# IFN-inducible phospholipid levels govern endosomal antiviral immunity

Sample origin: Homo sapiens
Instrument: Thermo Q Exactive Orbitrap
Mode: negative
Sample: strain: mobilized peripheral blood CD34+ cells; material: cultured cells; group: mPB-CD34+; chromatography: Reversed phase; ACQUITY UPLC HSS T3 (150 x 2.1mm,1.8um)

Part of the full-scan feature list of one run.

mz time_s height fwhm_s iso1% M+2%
1365.9757 5 3.8e3 3 - -
273.1366 7 4.4e3 11 - -
1380.9947 7 3.9e3 6 - -
150.0667 8 3.6e4 3 - -
280.2374 9 3.8e3 3 - -
175.0875 9 4.1e3 3 - -
187.0623 9 3.8e3 4 - -
230.1052 10 3.8e3 14 - -
270.8609 10 3.7e3 3 - -
237.1866 10 4.2e3 10 - -
170.0932 10 4.1e3 15 - -
365.9329 10 3.8e3 8 - -
199.8511 11 4.8e3 25 - -
150.0667 11 3.8e4 4 - -
205.9631 13 4.1e3 45 - -
296.1628 13 3.8e3 14 - -
236.8881 13 3.7e3 6 - -
188.0929 16 3.9e3 7 - -
160.9761 17 5.2e3 28 - -
197.0822 17 4.2e3 12 - -
232.1096 17 4.0e3 7 - -
153.1028 18 3.2e4 3 - -
255.1611 18 4.2e3 14 - -
175.0874 18 4.2e3 16 - -
237.1252 18 3.9e3 10 - -
237.9720 19 5.0e3 8 - -
1281.0018 19 3.9e3 9 - -
339.3280 20 4.0e3 8 - -
265.2183 20 3.9e3 4 - -
194.8833 21 4.3e3 19 - -
277.1680 21 4.3e3 7 - -
246.9819 22 4.4e3 34 - -
239.0680 22 4.5e3 34 - -
161.0828 24 5.3e3 21 - -
227.1406 24 4.9e3 12 - -
246.1255 24 4.1e3 9 - -
1265.9829 25 5.1e3 9 - -
223.1092 25 3.8e3 14 - -
282.2086 25 4.9e3 22 - -
153.1028 26 3.6e4 22 - -
237.9745 26 5.7e3 9 - -
224.1045 26 5.2e3 29 - -
255.2470 26 5.2e3 6 - -
365.9328 26 4.7e3 6 - -
163.0509 26 3.9e3 5 - -
172.0622 26 3.8e3 16 - -
198.0781 26 3.8e3 26 - -
387.0276 28 3.9e3 9 - -
237.9753 28 5.7e3 2 - -
611.1469 28 4.6e3 10 - -
381.0105 28 3.8e3 7 - -
358.9453 29 4.4e3 13 - -
296.1625 29 4.1e3 7 - -
251.1155 29 4.1e3 17 - -
158.8927 30 1.5e4 8 - -
164.9566 30 4.1e3 29 - -
240.2057 30 4.0e3 14 - -
239.1295 30 4.7e3 30 - -
197.0821 31 3.9e3 7 - -
228.1691 31 3.8e3 4 - -
201.0780 31 4.1e3 28 - -
238.1203 32 5.1e3 27 - -
318.9751 32 4.9e3 4 - -
223.1092 32 4.3e3 9 - -
171.0272 32 4.3e3 33 - -
214.8969 32 4.0e3 11 - -
1365.9744 32 4.4e3 3 - -
354.0625 33 3.9e3 5 - -
172.9577 33 3.7e3 17 - -
396.8765 34 4.0e3 8 - -
1281.0026 34 3.9e3 9 - -
269.1770 34 5.5e3 36 - -
175.9579 34 3.8e3 29 - -
180.1028 35 5.2e3 49 - -
232.1097 35 4.6e3 11 - -
266.1521 35 4.5e3 10 - -
216.1146 35 4.2e3 3 - -
325.3125 35 4.1e3 25 - -
214.1533 36 4.5e3 15 - -
369.1603 36 4.3e3 18 - -
222.0888 36 5.1e3 44 - -
205.0733 36 3.8e3 14 - -
238.1567 37 3.9e3 11 - -
158.8927 38 1.4e4 5 - -
175.9523 38 4.1e3 16 - -
200.1374 38 3.8e3 24 - -
289.9467 39 4.8e3 29 - -
207.1253 39 4.5e3 24 - -
188.0929 39 4.4e3 9 - -
151.0872 39 2.0e4 41 - -
197.0821 39 4.4e3 19 - -
187.0623 39 4.3e3 7 - -
1380.9951 39 3.9e3 11 - -
202.1087 39 3.8e3 21 - -
295.2653 40 4.1e3 21 - -
387.0278 40 3.9e3 16 - -
289.1681 40 3.8e3 8 - -
299.2603 41 4.3e3 9 - -
411.9372 41 3.9e3 7 - -
243.9538 41 3.9e3 30 - -
